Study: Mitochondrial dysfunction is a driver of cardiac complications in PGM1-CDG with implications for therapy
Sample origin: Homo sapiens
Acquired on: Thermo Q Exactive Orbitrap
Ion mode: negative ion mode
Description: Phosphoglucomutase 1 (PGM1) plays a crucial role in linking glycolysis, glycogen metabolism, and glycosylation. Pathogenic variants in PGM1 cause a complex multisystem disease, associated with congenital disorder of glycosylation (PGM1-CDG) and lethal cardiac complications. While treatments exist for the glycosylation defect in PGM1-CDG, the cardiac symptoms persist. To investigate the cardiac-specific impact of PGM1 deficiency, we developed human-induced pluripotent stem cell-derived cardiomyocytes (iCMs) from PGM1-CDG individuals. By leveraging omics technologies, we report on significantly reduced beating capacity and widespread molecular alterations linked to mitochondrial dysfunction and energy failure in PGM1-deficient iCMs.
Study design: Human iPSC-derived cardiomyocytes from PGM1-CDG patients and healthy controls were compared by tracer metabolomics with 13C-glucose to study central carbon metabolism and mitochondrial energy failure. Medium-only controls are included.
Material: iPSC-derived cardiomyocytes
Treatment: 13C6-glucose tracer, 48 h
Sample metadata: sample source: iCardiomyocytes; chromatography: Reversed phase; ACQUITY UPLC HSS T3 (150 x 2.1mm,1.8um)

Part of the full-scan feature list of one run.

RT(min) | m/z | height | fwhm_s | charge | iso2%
26.43 | 369.239 | 3.5e6 | 14 | 1 | -
26.43 | 370.223 | 9.6e5 | 47 | - | -
26.47 | 395.328 | 1.4e6 | 11 | 1 | -
26.47 | 242.213 | 1.1e6 | 3 | - | -
26.47 | 195.139 | 6.6e5 | 11 | - | -
26.48 | 239.129 | 3.6e6 | 10 | 1 | -
26.48 | 262.181 | 1.2e6 | 21 | - | -
26.48 | 240.197 | 8.5e5 | 10 | - | -
26.48 | 254.213 | 5.4e5 | 17 | - | -
26.50 | 427.282 | 8.6e5 | 19 | 1 | -
26.51 | 375.278 | 1.0e6 | 17 | - | -
26.51 | 377.244 | 4.9e5 | 14 | - | -
26.53 | 339.301 | 7.6e6 | 15 | 1 | -
26.53 | 278.176 | 2.8e6 | 13 | 1 | -
26.53 | 371.255 | 1.4e6 | 25 | 1 | -
26.53 | 385.307 | 1.2e6 | 14 | 1 | -
26.53 | 238.218 | 8.5e5 | 10 | - | -
26.53 | 566.455 | 7.2e5 | 11 | 1 | -
26.53 | 412.270 | 6.7e5 | 17 | - | -
26.54 | 198.114 | 9.6e5 | 19 | - | -
26.54 | 407.255 | 5.6e5 | 12 | - | -
26.55 | 401.338 | 1.2e6 | 17 | 1 | -
26.55 | 181.171 | 6.7e5 | 11 | - | -
26.56 | 227.177 | 3.5e6 | 12 | 1 | -
26.56 | 183.187 | 2.8e6 | 10 | 1 | -
26.56 | 305.163 | 6.1e5 | 9 | - | -
26.57 | 269.187 | 9.6e6 | 13 | - | -
26.57 | 496.340 | 1.3e6 | 8 | 1 | -
26.57 | 316.168 | 5.5e5 | 13 | - | -
26.58 | 234.150 | 1.2e6 | 20 | - | -
26.59 | 199.145 | 9.3e6 | 13 | 1 | -
26.59 | 216.161 | 2.4e6 | 11 | 1 | -
26.59 | 329.208 | 1.6e6 | 12 | 1 | -
26.59 | 154.088 | 1.3e6 | 129 | - | -
26.59 | 509.361 | 1.2e6 | 26 | 1 | -
26.60 | 342.228 | 1.6e7 | 24 | 1 | 2
26.60 | 340.212 | 6.2e6 | 60 | 1 | -
26.60 | 236.129 | 2.2e6 | 17 | - | -
26.60 | 270.190 | 1.3e6 | 13 | - | -
26.60 | 318.184 | 9.1e5 | 25 | - | -
26.60 | 241.192 | 6.2e5 | 16 | - | -
26.61 | 356.244 | 8.5e5 | 27 | - | -
26.61 | 313.249 | 4.7e5 | 21 | - | -
26.62 | 325.202 | 1.8e6 | 13 | 1 | -
26.62 | 236.166 | 9.3e5 | 17 | - | -
26.62 | 169.012 | 5.3e5 | 228 | - | -
26.64 | 702.517 | 1.9e6 | 9 | 1 | -
26.64 | 256.228 | 1.1e6 | 14 | - | -
26.65 | 316.249 | 2.1e6 | 12 | 1 | -
26.65 | 320.223 | 1.1e6 | 17 | - | -
26.65 | 366.228 | 5.8e5 | 123 | - | -
26.65 | 276.160 | 1.0e7 | 10 | 1 | -
26.65 | 697.539 | 2.6e6 | 10 | 1 | 11
26.65 | 294.171 | 2.3e6 | 25 | 1 | -
26.65 | 480.218 | 9.0e5 | 15 | - | -
26.65 | 282.199 | 6.0e5 | 17 | - | -
26.66 | 575.419 | 2.5e6 | 16 | 1 | -
26.66 | 436.282 | 6.9e5 | 14 | - | -
26.67 | 384.242 | 7.9e5 | 8 | - | -
26.68 | 629.465 | 6.3e5 | 12 | 1 | -
26.69 | 259.137 | 9.5e5 | 13 | - | -
26.69 | 393.275 | 6.9e5 | 21 | - | -
26.70 | 319.202 | 5.4e5 | 12 | - | -
26.73 | 373.270 | 1.2e6 | 19 | - | -
26.73 | 306.171 | 7.0e5 | 14 | - | -
26.74 | 384.242 | 5.7e5 | 6 | - | -
26.75 | 326.233 | 1.1e7 | 16 | 1 | 2
26.75 | 302.189 | 5.9e5 | 17 | - | -
26.75 | 493.365 | 5.8e5 | 16 | - | -
26.76 | 312.290 | 1.2e7 | 16 | 1 | -
26.76 | 266.212 | 7.6e6 | 14 | 1 | -
26.76 | 300.218 | 2.2e6 | 20 | 1 | -
26.77 | 128.108 | 2.7e6 | 20 | - | -
26.77 | 409.271 | 9.5e5 | 14 | 1 | -
26.77 | 508.377 | 5.4e5 | 16 | 1 | -
26.78 | 281.223 | 1.3e7 | 14 | 1 | -
26.78 | 306.207 | 8.4e6 | 11 | 1 | -
26.78 | 256.192 | 3.2e6 | 12 | 1 | -
26.78 | 327.229 | 1.4e6 | 14 | 1 | -
26.78 | 655.481 | 4.8e5 | 8 | - | -
26.79 | 260.187 | 1.1e6 | 26 | - | -
26.79 | 169.048 | 1.0e6 | 267 | - | -
26.79 | 317.200 | 1.0e6 | 13 | - | -
26.80 | 212.166 | 1.2e7 | 14 | 1 | -
26.82 | 227.165 | 6.4e5 | 13 | - | -
26.83 | 342.301 | 4.8e6 | 15 | 1 | -
26.83 | 358.223 | 2.7e6 | 23 | - | -
26.84 | 374.218 | 9.9e5 | 26 | - | -
26.86 | 313.213 | 4.0e6 | 13 | 1 | -
26.86 | 257.187 | 7.9e5 | 14 | - | -
26.87 | 356.207 | 2.0e6 | 18 | - | -
26.87 | 359.226 | 5.7e5 | 24 | - | -
26.88 | 200.166 | 1.5e6 | 25 | - | -
26.88 | 295.239 | 1.1e6 | 21 | 1 | -
26.88 | 373.234 | 8.0e5 | 21 | - | -
26.88 | 347.233 | 6.4e5 | 34 | - | -
26.88 | 380.244 | 5.7e5 | 17 | - | -
26.88 | 525.355 | 5.3e5 | 16 | - | -
26.88 | 311.234 | 8.9e5 | 28 | - | -
26.88 | 423.323 | 6.5e5 | 22 | - | -
26.89 | 115.077 | 2.0e6 | 16 | - | -
26.89 | 379.224 | 5.3e5 | 15 | - | -
26.90 | 393.348 | 6.7e6 | 18 | 1 | -
26.90 | 395.291 | 4.5e6 | 22 | 1 | -
26.90 | 325.249 | 3.7e6 | 14 | 1 | -
26.90 | 314.197 | 1.4e6 | 26 | - | -
26.90 | 439.354 | 1.1e6 | 22 | 1 | -
26.90 | 429.326 | 6.3e5 | 10 | - | -
26.90 | 495.345 | 5.5e5 | 9 | - | -
26.91 | 453.370 | 9.3e6 | 18 | 1 | -
26.92 | 413.302 | 3.4e6 | 23 | - | -
26.92 | 301.205 | 7.1e5 | 6 | - | -
26.93 | 290.197 | 2.7e6 | 13 | 1 | -
26.93 | 275.186 | 2.0e6 | 18 | 1 | -
26.93 | 357.275 | 1.2e6 | 19 | - | -
26.93 | 265.181 | 1.1e6 | 16 | - | -
26.94 | 337.286 | 2.1e6 | 14 | 1 | -
26.95 | 301.205 | 5.7e5 | 9 | - | -
26.96 | 397.307 | 2.1e6 | 17 | 1 | -
26.96 | 125.097 | 1.3e6 | 29 | - | -
26.97 | 716.533 | 8.9e5 | 11 | - | -
26.98 | 666.470 | 6.0e5 | 11 | 1 | -
26.99 | 87.044 | 1.0e6 | 14 | - | -
27.00 | 368.258 | 1.7e6 | 9 | - | -
27.01 | 735.527 | 8.9e6 | 6 | 1 | 11
27.01 | 757.509 | 1.0e6 | 6 | 1 | -
27.01 | 463.248 | 6.9e5 | 11 | - | -
27.01 | 636.460 | 6.7e5 | 9 | - | -
27.02 | 449.264 | 4.5e6 | 10 | 1 | -
27.02 | 467.186 | 2.7e6 | 11 | 1 | -
27.02 | 128.108 | 2.4e6 | 10 | - | -
27.02 | 594.413 | 7.9e5 | 12 | 1 | -
27.03 | 677.486 | 1.6e6 | 8 | 1 | -
27.03 | 332.270 | 9.2e5 | 14 | - | -
27.03 | 650.476 | 8.0e5 | 13 | - | -
27.04 | 369.239 | 2.8e6 | 15 | 1 | -
27.04 | 367.248 | 1.4e6 | 9 | - | -
27.04 | 258.207 | 5.8e5 | 16 | - | -
27.05 | 309.218 | 4.2e6 | 14 | - | -
27.05 | 280.179 | 4.8e5 | 10 | - | -
27.06 | 305.208 | 2.0e6 | 16 | 1 | -
27.06 | 293.187 | 1.9e6 | 11 | - | -
27.06 | 315.228 | 1.4e6 | 14 | - | -
27.06 | 717.517 | 9.1e5 | 12 | 1 | -
27.07 | 249.150 | 4.7e5 | 11 | - | -
27.08 | 220.134 | 9.1e5 | 15 | - | -
27.08 | 414.305 | 8.3e5 | 24 | - | -
27.08 | 285.218 | 7.9e5 | 17 | - | -
27.08 | 391.260 | 4.8e5 | 13 | - | -
27.09 | 246.190 | 1.0e6 | 15 | - | -
27.09 | 310.221 | 7.7e5 | 14 | - | -
27.09 | 663.470 | 7.2e5 | 7 | 1 | -
27.09 | 144.103 | 5.2e5 | 221 | - | -
27.09 | 648.460 | 4.8e5 | 13 | - | -
27.10 | 295.202 | 5.6e6 | 14 | 1 | -
27.10 | 239.126 | 5.0e5 | 10 | - | -
27.11 | 355.223 | 8.4e5 | 34 | - | -
27.12 | 245.187 | 7.5e6 | 17 | - | -
27.12 | 480.345 | 2.1e6 | 20 | 1 | -
27.12 | 263.213 | 2.1e6 | 14 | - | -
27.12 | 169.087 | 8.7e5 | 14 | - | -
27.12 | 395.328 | 5.5e5 | 14 | - | -
27.13 | 339.265 | 6.0e5 | 16 | - | -
27.15 | 278.176 | 7.3e6 | 11 | 1 | -
27.15 | 252.197 | 1.2e6 | 16 | 1 | -
27.15 | 399.287 | 1.2e6 | 15 | 1 | -
27.16 | 237.137 | 2.6e6 | 13 | 1 | -
27.16 | 394.260 | 6.8e5 | 20 | - | -
27.16 | 212.202 | 6.4e5 | 11 | - | -
27.17 | 366.301 | 1.1e6 | 12 | 1 | -
27.18 | 168.103 | 6.5e5 | 21 | - | -
27.18 | 385.226 | 4.8e5 | 10 | - | -
27.18 | 352.212 | 4.7e5 | 101 | - | -
27.19 | 349.249 | 1.3e7 | 17 | 1 | -
27.19 | 334.238 | 7.0e6 | 11 | 1 | -
27.19 | 354.228 | 5.0e6 | 17 | 1 | -
27.19 | 386.327 | 7.6e5 | 10 | - | -
27.20 | 447.135 | 1.9e6 | 10 | 1 | -
27.20 | 386.254 | 1.7e6 | 37 | 1 | -
27.20 | 653.621 | 1.5e6 | 6 | 1 | -
27.20 | 293.223 | 9.1e5 | 21 | - | -
27.20 | 422.294 | 6.5e5 | 12 | - | -
27.22 | 281.195 | 3.5e6 | 20 | 1 | -
27.22 | 435.287 | 2.8e6 | 10 | 1 | -
27.22 | 408.309 | 2.4e6 | 12 | 1 | -
27.22 | 169.124 | 1.1e6 | 17 | - | -
27.22 | 485.433 | 6.7e5 | 10 | - | -
27.22 | 607.507 | 5.4e5 | 6 | - | -
27.23 | 326.296 | 5.3e5 | 11 | - | -
27.24 | 251.153 | 3.0e6 | 11 | 1 | -
27.25 | 325.159 | 8.3e5 | 9 | - | -
27.26 | 329.244 | 3.9e6 | 10 | 1 | -
27.26 | 323.186 | 1.4e6 | 11 | 1 | -
27.26 | 316.212 | 1.3e6 | 15 | - | -
27.27 | 227.213 | 1.2e6 | 9 | - | -
27.27 | 364.260 | 7.9e5 | 12 | - | -
27.28 | 667.619 | 6.6e5 | 10 | - | -
27.28 | 426.322 | 6.2e5 | 15 | - | -
27.29 | 75.009 | 4.7e6 | 2 | - | -
27.29 | 89.025 | 3.3e6 | 2 | - | -
27.29 | 117.019 | 1.5e6 | 2 | - | -
27.29 | 186.150 | 8.8e5 | 5 | - | -
27.31 | 375.278 | 3.2e6 | 17 | 1 | 32
27.31 | 252.161 | 1.9e6 | 22 | 1 | -
27.31 | 666.616 | 1.4e6 | 10 | - | -
27.31 | 427.354 | 4.9e5 | 24 | - | -
27.32 | 234.150 | 9.4e5 | 16 | - | -
27.32 | 213.197 | 6.3e5 | 15 | - | -
27.33 | 410.255 | 7.2e5 | 54 | - | -
27.33 | 267.208 | 5.7e5 | 14 | - | -
27.34 | 190.124 | 6.0e5 | 13 | - | -
27.35 | 328.212 | 5.2e6 | 13 | 1 | -
27.35 | 509.361 | 2.3e6 | 15 | - | -
27.35 | 609.522 | 1.8e6 | 7 | 1 | -
27.35 | 595.507 | 5.1e5 | 7 | - | -
27.36 | 224.166 | 5.7e6 | 14 | 1 | -
27.36 | 318.184 | 2.0e6 | 13 | 1 | 32
27.36 | 238.181 | 1.3e6 | 15 | - | -
27.36 | 370.223 | 9.5e5 | 22 | - | -
27.37 | 330.228 | 4.3e6 | 19 | 1 | -
27.38 | 339.301 | 2.3e6 | 22 | 1 | -
27.38 | 283.110 | 1.5e6 | 9 | 1 | -
27.39 | 270.207 | 5.7e6 | 18 | 1 | -
27.39 | 510.364 | 7.5e5 | 14 | - | -
27.40 | 299.234 | 3.3e6 | 13 | 1 | -
27.40 | 570.486 | 1.8e6 | 9 | 1 | -
27.40 | 329.208 | 9.6e5 | 13 | - | -
27.40 | 226.181 | 8.1e5 | 36 | - | -
27.41 | 312.179 | 3.1e6 | 11 | 1 | -
27.41 | 396.323 | 7.3e5 | 13 | - | -
27.41 | 389.302 | 6.7e5 | 10 | - | -
27.41 | 461.360 | 5.8e5 | 7 | - | -
27.41 | 495.345 | 5.0e5 | 16 | - | -
27.42 | 513.392 | 3.6e6 | 9 | 1 | -
27.42 | 126.129 | 2.6e6 | 11 | - | -
27.42 | 499.376 | 7.5e5 | 9 | 1 | -
27.42 | 501.391 | 6.0e5 | 8 | - | -
27.42 | 172.135 | 6.0e5 | 13 | - | -
27.43 | 297.218 | 3.3e6 | 21 | - | -
27.43 | 315.265 | 6.3e5 | 19 | - | -
27.44 | 326.164 | 4.8e5 | 10 | - | -
27.46 | 444.308 | 5.3e5 | 17 | - | -
27.46 | 394.333 | 4.7e5 | 10 | - | -
27.47 | 362.281 | 1.4e6 | 12 | 1 | -
27.49 | 290.176 | 1.4e6 | 9 | 1 | -
27.49 | 511.376 | 7.1e5 | 12 | - | -
27.51 | 420.323 | 5.0e5 | 14 | - | -
27.53 | 254.213 | 1.8e6 | 12 | 1 | -
27.53 | 328.249 | 1.8e6 | 18 | 1 | -
27.54 | 314.233 | 1.9e6 | 15 | 1 | -
27.56 | 337.286 | 2.8e6 | 14 | 1 | -
27.57 | 206.155 | 9.7e6 | 13 | 1 | -
27.57 | 193.124 | 3.0e6 | 13 | 1 | -
27.57 | 348.217 | 1.3e6 | 12 | 1 | -
27.59 | 287.223 | 1.0e6 | 14 | - | -
27.59 | 313.249 | 1.0e6 | 13 | - | -
27.60 | 381.275 | 9.3e6 | 10 | 1 | -
27.61 | 343.259 | 3.5e6 | 16 | 1 | -
27.61 | 292.192 | 1.9e6 | 9 | 1 | -
27.61 | 315.228 | 8.9e5 | 13 | - | -
27.61 | 268.228 | 7.7e5 | 25 | - | -
27.62 | 281.223 | 7.3e6 | 13 | 1 | -
27.62 | 317.200 | 1.0e6 | 9 | - | -
27.62 | 508.377 | 9.2e5 | 8 | 1 | -
27.62 | 298.221 | 5.7e5 | 19 | - | -
27.63 | 341.244 | 1.3e7 | 12 | 1 | -
27.63 | 293.187 | 6.6e5 | 15 | - | -
27.63 | 362.244 | 5.0e5 | 11 | - | -
27.64 | 294.207 | 1.6e6 | 13 | 1 | -
27.64 | 327.229 | 1.0e6 | 16 | - | -
27.65 | 277.181 | 2.8e6 | 10 | 1 | 10
27.65 | 321.254 | 1.2e6 | 12 | - | -
27.67 | 421.271 | 5.9e5 | 17 | - | -
27.67 | 357.312 | 5.7e5 | 15 | - | -
27.69 | 408.309 | 9.4e5 | 14 | - | -
27.70 | 394.260 | 2.7e6 | 14 | 1 | -
27.70 | 316.249 | 1.8e6 | 14 | 1 | -
27.70 | 283.191 | 8.2e5 | 12 | - | -
27.70 | 271.191 | 5.4e5 | 9 | - | -
27.71 | 437.339 | 1.5e6 | 16 | 1 | -
27.72 | 368.244 | 1.4e6 | 74 | - | -
27.73 | 395.364 | 5.5e5 | 19 | - | -
27.74 | 279.208 | 1.1e6 | 19 | - | -
27.74 | 564.439 | 7.4e5 | 7 | 1 | -
27.75 | 73.030 | 2.7e6 | 183 | - | -
27.75 | 565.424 | 1.6e6 | 7 | 1 | -
27.76 | 579.512 | 6.6e5 | 9 | - | -
27.77 | 338.233 | 5.9e6 | 13 | 1 | -
27.77 | 364.210 | 1.8e6 | 11 | - | -
27.77 | 277.144 | 1.7e6 | 30 | 1 | -
27.77 | 279.244 | 1.3e6 | 13 | - | -
27.77 | 268.155 | 4.9e5 | 18 | - | -
27.78 | 192.139 | 7.2e6 | 14 | 1 | -
27.79 | 337.249 | 2.3e6 | 14 | 1 | -
27.79 | 253.200 | 6.3e5 | 13 | - | -
27.79 | 345.239 | 5.0e5 | 18 | - | -
27.80 | 272.223 | 4.1e6 | 13 | 1 | -
27.80 | 358.259 | 2.7e6 | 14 | 1 | -
27.80 | 172.135 | 2.2e6 | 13 | - | -
27.80 | 256.228 | 1.3e6 | 17 | 1 | -
27.80 | 497.168 | 4.8e5 | 15 | - | -
27.81 | 409.343 | 1.0e7 | 13 | 1 | 3
27.81 | 332.186 | 1.2e6 | 21 | 1 | -
27.81 | 239.165 | 5.3e5 | 12 | - | -
27.81 | 250.145 | 9.5e5 | 18 | - | -
27.81 | 373.270 | 6.7e5 | 32 | - | -
27.83 | 248.080 | 8.5e5 | 4 | - | -
27.84 | 295.239 | 9.7e5 | 22 | - | -
27.85 | 284.215 | 6.8e5 | 6 | - | -
27.85 | 238.258 | 6.7e5 | 28 | - | -
27.86 | 313.213 | 1.0e6 | 14 | - | -
27.86 | 307.202 | 6.0e5 | 13 | - | -
27.86 | 294.218 | 5.9e5 | 13 | - | -
27.87 | 426.322 | 5.7e5 | 10 | - | -
27.90 | 288.218 | 6.9e5 | 13 | - | -
27.92 | 397.271 | 8.4e5 | 63 | - | -
27.93 | 445.200 | 6.6e5 | 9 | - | -
27.93 | 366.265 | 5.6e5 | 14 | - | -
27.94 | 335.270 | 8.2e5 | 47 | - | -
27.94 | 294.244 | 7.4e5 | 12 | - | -
27.95 | 395.292 | 3.1e6 | 19 | 1 | -
27.95 | 498.355 | 1.2e6 | 9 | 1 | -
27.95 | 437.302 | 1.1e6 | 22 | 1 | -
27.95 | 427.318 | 8.1e5 | 30 | - | -
27.95 | 484.413 | 7.3e5 | 11 | - | -
27.95 | 336.218 | 5.6e5 | 121 | - | -
27.96 | 363.265 | 7.6e5 | 25 | - | -
28.01 | 308.223 | 2.4e6 | 14 | 1 | -
28.01 | 383.328 | 7.7e5 | 14 | 1 | -
28.01 | 360.238 | 7.4e5 | 16 | - | -
28.02 | 190.259 | 1.2e6 | 10 | - | -
28.04 | 343.259 | 5.1e6 | 13 | 1 | -
28.04 | 283.239 | 3.2e6 | 11 | 1 | -
28.04 | 383.255 | 2.5e6 | 12 | 1 | -
28.04 | 428.313 | 9.6e5 | 16 | - | -
28.04 | 382.260 | 7.8e5 | 78 | - | -
28.05 | 103.040 | 6.3e6 | 17 | 1 | -
28.05 | 323.234 | 3.7e6 | 10 | 1 | -
28.06 | 396.276 | 1.5e6 | 26 | 1 | -
28.06 | 357.239 | 1.6e6 | 18 | 1 | -
28.06 | 302.233 | 5.6e5 | 11 | - | -
28.08 | 413.302 | 2.6e6 | 19 | - | -
28.08 | 359.254 | 2.2e6 | 16 | 1 | -
28.08 | 259.181 | 9.5e5 | 10 | - | -
28.08 | 207.150 | 6.4e5 | 19 | - | -
28.08 | 194.155 | 5.1e5 | 22 | - | -
28.09 | 338.233 | 7.6e6 | 10 | 1 | -
28.09 | 263.213 | 6.2e6 | 10 | 1 | -
28.09 | 355.260 | 2.5e6 | 26 | 1 | -
28.09 | 353.280 | 2.0e6 | 17 | 1 | -
28.09 | 249.150 | 1.6e6 | 10 | - | -
28.09 | 262.181 | 1.1e6 | 23 | - | -
28.10 | 320.223 | 1.6e6 | 32 | 1 | -
28.11 | 171.139 | 5.3e6 | 15 | 1 | -
28.11 | 479.313 | 1.3e6 | 19 | 1 | -
28.13 | 142.124 | 1.2e7 | 3 | - | -
28.13 | 317.200 | 8.0e5 | 8 | - | -
28.14 | 281.223 | 1.3e7 | 11 | 1 | -
28.14 | 341.244 | 1.2e7 | 10 | 1 | -
28.14 | 252.197 | 5.3e6 | 14 | 1 | -
28.14 | 284.214 | 1.3e6 | 3 | - | -
28.14 | 250.181 | 1.2e6 | 22 | - | -
28.14 | 311.270 | 9.4e5 | 15 | - | -
28.14 | 327.229 | 6.8e5 | 14 | - | -
28.14 | 383.291 | 5.8e5 | 25 | - | -
28.14 | 244.192 | 5.3e5 | 10 | - | -
28.15 | 282.198 | 5.4e5 | 7 | - | -
28.17 | 330.228 | 3.4e6 | 16 | 1 | -
28.17 | 384.239 | 1.1e6 | 16 | - | -
28.17 | 583.434 | 7.6e5 | 5 | - | -
28.17 | 441.297 | 6.2e5 | 22 | - | -
28.17 | 437.339 | 5.2e5 | 13 | - | -
28.17 | 531.381 | 5.1e5 | 7 | - | -
28.18 | 139.077 | 8.7e6 | 12 | 1 | -
28.18 | 328.212 | 7.9e6 | 14 | 1 | 3
28.18 | 299.234 | 6.4e6 | 13 | 1 | -
28.18 | 183.139 | 2.1e6 | 11 | 1 | -
28.18 | 386.254 | 1.0e6 | 15 | - | -
28.18 | 111.082 | 9.3e5 | 15 | - | -
28.19 | 318.184 | 5.9e6 | 12 | 1 | 35
28.19 | 509.361 | 4.8e6 | 11 | 1 | -
28.19 | 565.423 | 2.2e6 | 6 | 1 | -
28.19 | 398.255 | 6.9e5 | 18 | - | -
28.19 | 283.204 | 6.5e5 | 11 | - | -
28.19 | 567.439 | 6.2e5 | 11 | 1 | -
28.19 | 456.308 | 4.9e5 | 10 | - | -
28.19 | 495.345 | 4.7e5 | 14 | - | -
28.20 | 370.223 | 1.7e6 | 12 | 1 | -
28.20 | 126.093 | 7.9e5 | 12 | - | -
28.21 | 328.249 | 8.3e6 | 13 | 1 | -
28.21 | 268.228 | 1.5e6 | 17 | 1 | -
28.21 | 195.139 | 4.7e5 | 24 | - | -
28.24 | 409.307 | 1.0e7 | 10 | 1 | 3
28.24 | 692.522 | 7.7e5 | 7 | 1 | -
28.24 | 315.228 | 4.8e5 | 17 | - | -
28.25 | 324.218 | 3.4e6 | 12 | 1 | -
28.25 | 417.276 | 5.6e5 | 26 | - | -
28.26 | 511.376 | 1.0e6 | 18 | - | -
28.26 | 309.254 | 8.1e5 | 13 | - | -
28.27 | 325.249 | 4.7e6 | 11 | 1 | -
